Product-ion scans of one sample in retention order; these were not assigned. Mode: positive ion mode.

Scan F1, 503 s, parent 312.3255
97.100:67 138.906:32 168.040:61 187.230:58 204.907:51 244.849:35 245.939:23 255.225:48 270.276:38 272.939:56 284.831:44 288.851:37 310.126:44 310.310:327 312.326:999

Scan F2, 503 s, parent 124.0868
83.062:97 117.372:162 124.086:999

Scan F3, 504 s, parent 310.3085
101.057:103 244.827:109 252.883:91 277.871:116 287.899:91 290.888:126 291.194:64 301.128:37 310.309:999

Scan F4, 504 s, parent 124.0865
123.094:121 123.852:115 123.963:100 124.087:999

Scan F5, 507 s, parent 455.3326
217.145:120 231.812:125 255.110:122 412.335:81 413.269:128 416.061:111 431.196:231 437.893:128 441.160:184 453.353:83 453.496:106 455.335:999

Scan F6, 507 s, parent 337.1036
89.058:129 116.114:411 301.166:234 314.877:338 319.281:774 320.287:105 332.810:403 335.208:338 337.103:999

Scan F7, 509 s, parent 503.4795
123.021:56 124.075:99 141.164:72 180.956:25 228.215:39 305.160:47 376.013:63 384.777:56 393.438:32 420.032:53 443.167:72 460.176:78 461.461:43 487.264:32 498.075:33 499.527:43 500.358:56 500.389:67 501.339:57 501.417:79 503.480:999

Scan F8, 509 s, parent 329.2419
95.083:89 101.056:61 111.117:131 124.091:30 124.129:23 125.127:84 138.133:96 165.166:94 198.801:77 202.201:96 210.970:91 224.131:112 245.879:107 250.256:80 251.043:31 251.803:14 252.005:26 257.269:114 261.928:98 268.273:82 269.273:84 286.283:112 287.284:98 288.276:31 293.065:19 296.153:70 304.299:56 305.310:59 309.318:73 327.341:59 329.244:999

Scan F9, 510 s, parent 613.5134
318.188:22 329.242:999 330.244:166 330.310:25 331.246:25 355.066:29 597.560:113 598.561:59 599.562:39 603.396:26

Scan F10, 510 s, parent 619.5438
133.089:58 211.056:54 239.032:47 266.929:91 283.948:48 291.947:64 315.071:60 331.237:58 334.182:38 341.141:40 353.979:56 354.293:67 373.334:65 382.206:55 393.978:61 466.887:73 540.006:37 542.985:40 565.302:43 576.383:74 599.569:47 600.574:114 609.408:53 611.510:34 616.481:56 617.425:52 617.940:137 619.544:999

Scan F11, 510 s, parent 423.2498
116.968:272 145.016:239 156.977:244 157.029:239 165.025:234 169.970:258 170.998:507 174.985:359 176.987:239 177.005:272 186.002:272 199.004:702 201.044:296 203.015:320 237.133:315 244.099:301 259.079:268 281.095:306 341.195:263 359.211:640 361.196:239 362.204:239 377.220:803 378.229:378 379.207:359 379.229:999 380.216:263 382.221:282 383.236:268 384.229:478 395.228:593 399.291:268 400.232:698 400.321:363 403.234:330 407.332:287

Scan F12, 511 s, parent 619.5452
89.059:184 99.119:147 115.073:145 117.095:160 133.087:126 167.142:118 177.112:200 190.898:150 197.234:100 210.119:158 211.045:184 217.890:134 252.163:202 298.347:163 309.279:108 310.276:142 312.163:168 330.242:171 367.302:142 466.273:124 469.387:134 535.337:116 572.096:105 609.415:150 610.430:155 617.407:134 617.472:100 619.547:999

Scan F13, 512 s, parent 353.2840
115.111:168 130.976:157 171.050:67 258.861:191 295.282:135 302.821:176 312.279:131 313.300:232 331.314:363 338.338:198 351.250:187 353.281:999

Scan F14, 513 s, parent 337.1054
162.910:343 195.124:189 198.874:242 200.864:326 203.053:238 214.249:101 242.856:216 273.215:299 276.901:189 280.832:172 297.287:242 298.311:770 299.313:145 319.281:462 337.101:999

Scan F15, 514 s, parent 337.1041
91.967:319 151.097:218 158.963:260 169.882:218 184.895:303 279.139:213 298.308:595 299.316:276 321.313:170 323.283:101 335.037:266 337.106:999

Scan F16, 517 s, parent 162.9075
117.957:349 121.014:398 131.017:217 162.907:999

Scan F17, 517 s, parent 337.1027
158.157:380 158.961:336 214.874:433 228.891:469 233.899:195 241.099:80 245.100:407 267.199:521 277.146:283 296.256:212 299.863:203 300.807:389 318.993:521 323.672:203 323.855:221 337.101:999

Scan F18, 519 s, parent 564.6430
83.027:172 117.086:319 133.094:245 167.798:99 185.084:181 191.134:250 220.010:185 280.152:155 304.973:138 311.282:151 353.796:198 396.828:271 397.390:142 398.390:215 401.177:142 410.665:233 437.182:190 456.881:146 474.725:168 479.698:168 482.165:172 494.961:194 497.104:125 497.175:138 501.154:155 518.163:168 558.197:142 562.395:121 562.861:198 564.637:999

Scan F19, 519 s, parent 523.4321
95.016:49 107.965:43 133.978:39 181.952:27 184.895:46 190.903:50 208.913:49 229.205:47 249.917:35 257.244:41 258.248:37 259.105:36 275.255:55 309.276:37 324.263:35 355.942:37 363.722:48 372.809:40 381.333:48 460.710:25 460.817:30 461.090:36 470.762:31 479.385:33 484.727:25 484.806:59 517.517:27 517.861:43 523.434:999

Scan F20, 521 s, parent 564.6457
109.003:170 161.129:284 162.908:237 172.095:154 184.887:174 196.133:253 227.195:225 252.886:178 260.938:201 265.292:130 276.151:174 282.701:122 284.254:75 302.054:205 307.869:174 377.221:205 395.223:99 395.887:79 397.384:269 398.385:166 414.765:107 422.240:229 457.077:103 472.761:166 482.690:150 495.143:134 520.112:122 559.368:154 561.717:87 562.433:178 563.126:67 564.647:999

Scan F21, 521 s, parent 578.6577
133.082:106 153.022:95 161.164:65 172.988:88 184.949:79 189.018:83 243.076:81 246.085:81 255.994:120 263.198:83 269.094:113 298.347:104 324.800:79 326.373:176 327.824:81 354.402:106 360.314:90 381.294:99 387.131:117 409.784:104 413.264:61 414.045:120 414.267:90 423.352:65 441.332:61 446.715:106 480.656:61 497.166:88 501.355:104 513.676:99 530.226:113 543.199:86 571.251:120 575.397:59 576.370:115 578.659:999

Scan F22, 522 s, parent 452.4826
80.943:153 82.949:180 133.082:198 188.901:156 189.013:87 191.019:108 210.116:151 228.224:148 228.260:182 229.129:111 239.057:177 267.199:82 284.187:127 286.834:82 288.810:45 301.146:74 302.140:111 307.959:32 386.775:92 390.204:151 396.259:95 404.661:85 405.221:74 406.787:153 409.736:116 413.204:87 413.268:399 414.265:275 414.336:132 414.469:34 415.206:77 417.836:74 440.514:87 448.199:61 452.483:999

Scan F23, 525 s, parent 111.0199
100.012:564 106.014:680 107.009:999 109.017:898

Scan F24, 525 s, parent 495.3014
119.080:244 183.061:244 203.019:126 212.193:181 240.226:704 241.232:193 242.893:220 258.240:169 259.246:173 264.244:157 268.262:201 276.855:157 283.182:201 303.223:169 316.878:165 326.785:138 348.332:94 370.686:110 371.758:114 375.867:75 377.217:90 400.791:169 408.743:142 408.855:67 429.164:212 435.078:59 449.388:145 452.469:165 457.265:98 460.271:90 467.172:138 493.221:208 493.291:75 495.299:999

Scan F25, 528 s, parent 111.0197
87.998:316 97.010:999 98.962:191 100.015:397 101.006:226 106.012:351 109.020:301

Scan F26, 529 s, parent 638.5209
81.035:736 85.101:379 99.084:417 99.116:456 100.083:362 101.097:335 113.132:439 117.092:999 127.150:631 155.177:340 169.200:599 175.132:972 217.180:324 222.145:368 234.177:521 250.889:357 251.183:450 263.207:467 271.188:335 273.251:406 291.222:395 291.316:324 295.877:329 309.238:417 311.332:796 313.261:412 331.209:329 339.319:384 341.277:346 359.816:346 369.372:736 400.346:351 424.737:401 565.483:768 598.466:533 636.445:587

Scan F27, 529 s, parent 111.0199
88.005:867 97.008:999

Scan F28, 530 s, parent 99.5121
74.934:648 88.000:999 97.510:810 99.511:310

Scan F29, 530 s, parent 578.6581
80.950:109 184.889:96 190.901:73 218.853:81 236.100:100 252.988:79 270.312:88 298.349:125 300.225:86 326.384:104 344.772:90 358.825:104 377.203:86 382.743:109 384.842:107 467.846:90 474.470:86 493.313:65 495.718:77 518.427:88 567.376:123 571.598:71 574.582:92 574.973:104 575.049:86 575.897:77 576.308:90 576.375:144 576.408:65 578.659:999

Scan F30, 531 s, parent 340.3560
114.096:322 191.905:282 216.981:302 276.012:54 284.302:396 287.167:275 294.889:228 303.302:349 321.324:194 328.044:389 338.342:469 340.357:999

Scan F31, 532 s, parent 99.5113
91.506:500 97.006:432 99.512:999

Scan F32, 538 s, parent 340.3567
80.950:20 88.074:49 98.102:24 112.119:30 139.149:54 170.014:80 171.113:18 176.876:55 185.011:42 190.903:110 192.911:29 218.200:67 237.044:46 258.893:33 270.327:46 270.730:23 298.354:50 302.914:56 323.247:46 338.341:50 340.357:999

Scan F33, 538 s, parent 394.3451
117.957:147 168.048:195 170.100:131 184.886:129 233.899:114 251.163:109 252.178:139 305.251:96 316.092:144 321.801:137 322.251:81 331.172:94 336.322:40 349.107:91 350.189:154 373.742:99 374.768:78 375.257:134 394.346:999

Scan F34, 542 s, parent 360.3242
90.978:490 173.085:356 184.887:375 187.088:242 191.902:223 191.927:267 271.159:204 305.818:280 332.266:267 360.324:999

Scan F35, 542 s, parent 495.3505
121.100:520 135.117:591 160.995:632 163.146:489 169.013:489 169.034:530 169.052:489 170.993:561 173.011:999 173.999:489 182.059:816 184.984:591 185.006:561 185.114:530 189.016:489 210.113:551 211.080:520 222.195:489 243.088:540 245.231:561 249.835:510 263.236:928 323.197:591 327.205:561 337.269:734 338.212:540 339.220:530 353.187:591 355.176:805 388.241:612 405.241:703 424.281:561 428.278:551 430.267:581 431.275:510 465.857:795

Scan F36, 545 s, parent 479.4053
103.070:135 167.034:105 257.281:115 257.309:31 257.967:66 279.215:71 284.817:133 308.892:122 315.156:54 315.990:204 317.880:127 360.789:89 367.237:155 423.250:153 438.780:89 441.298:112 442.318:66 451.733:87 467.842:130 477.325:155 479.405:999

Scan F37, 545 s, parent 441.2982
156.890:72 184.889:250 190.907:167 216.007:117 226.962:192 230.875:83 243.141:114 245.076:206 249.132:53 271.110:92 297.233:156 297.325:36 331.053:111 341.127:142 352.798:139 370.069:95 374.738:125 389.709:167 401.751:86 402.233:125 432.911:67 434.924:42 439.334:145 439.376:128 441.302:999

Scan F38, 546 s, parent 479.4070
80.946:130 190.895:123 240.895:45 241.884:145 257.247:105 260.027:58 305.720:93 308.885:98 361.825:118 377.206:98 435.758:123 437.216:78 441.285:190 474.185:60 475.055:73 479.408:999

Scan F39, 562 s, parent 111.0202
88.002:390 92.947:302 97.009:318 101.014:412 101.053:203 106.013:999 109.018:324

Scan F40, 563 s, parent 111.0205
97.013:999

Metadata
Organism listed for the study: Homo sapiens
Instrument: maXis
Study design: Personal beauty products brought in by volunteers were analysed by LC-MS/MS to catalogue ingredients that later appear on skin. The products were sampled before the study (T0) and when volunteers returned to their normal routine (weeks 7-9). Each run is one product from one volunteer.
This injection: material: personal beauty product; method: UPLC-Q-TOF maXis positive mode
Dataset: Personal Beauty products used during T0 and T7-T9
